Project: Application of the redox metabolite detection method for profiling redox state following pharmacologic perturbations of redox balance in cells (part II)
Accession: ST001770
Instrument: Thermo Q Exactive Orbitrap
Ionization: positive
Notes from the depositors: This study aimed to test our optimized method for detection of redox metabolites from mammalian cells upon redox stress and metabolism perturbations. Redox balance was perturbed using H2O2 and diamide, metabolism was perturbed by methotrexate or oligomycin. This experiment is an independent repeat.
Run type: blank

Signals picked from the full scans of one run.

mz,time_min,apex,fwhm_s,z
123.080,13.26,3.8e4,37,-
224.909,13.26,3.0e4,9,-
258.922,13.26,2.7e4,9,-
354.910,13.30,3.4e4,24,-
200.201,13.30,3.3e4,15,-
336.105,13.30,3.1e4,11,-
438.378,13.30,3.1e4,28,-
111.117,13.30,3.0e4,26,-
211.097,13.30,2.9e4,22,-
209.190,13.30,2.9e4,22,-
300.923,13.30,2.8e4,20,-
235.080,13.30,2.1e4,9,-
409.183,13.33,3.8e4,18,-
100.024,13.33,3.1e4,22,-
121.966,13.33,2.9e4,11,-
121.101,13.33,2.6e4,11,-
212.164,13.37,3.6e4,37,-
156.102,13.37,3.0e4,13,-
180.159,13.37,2.8e4,22,-
199.996,13.37,2.8e4,9,-
72.081,13.37,2.4e4,9,-
167.143,13.37,1.9e4,9,-
237.169,13.41,3.9e4,33,-
235.154,13.41,3.6e4,18,-
188.129,13.41,3.3e4,18,-
241.216,13.41,3.1e4,9,-
227.183,13.41,2.5e4,9,-
115.075,13.44,3.4e4,9,-
375.937,13.44,2.8e4,11,-
291.640,13.48,3.9e4,11,-
157.097,13.48,3.7e4,11,-
131.086,13.48,2.2e4,11,-
96.957,13.52,3.9e4,55,-
130.086,13.52,3.8e4,50,-
187.097,13.52,3.2e4,15,-
238.144,13.52,3.0e4,31,-
267.171,13.52,2.8e4,13,-
200.939,13.52,2.7e4,9,-
124.041,13.55,3.6e4,31,-
183.138,13.55,3.1e4,18,-
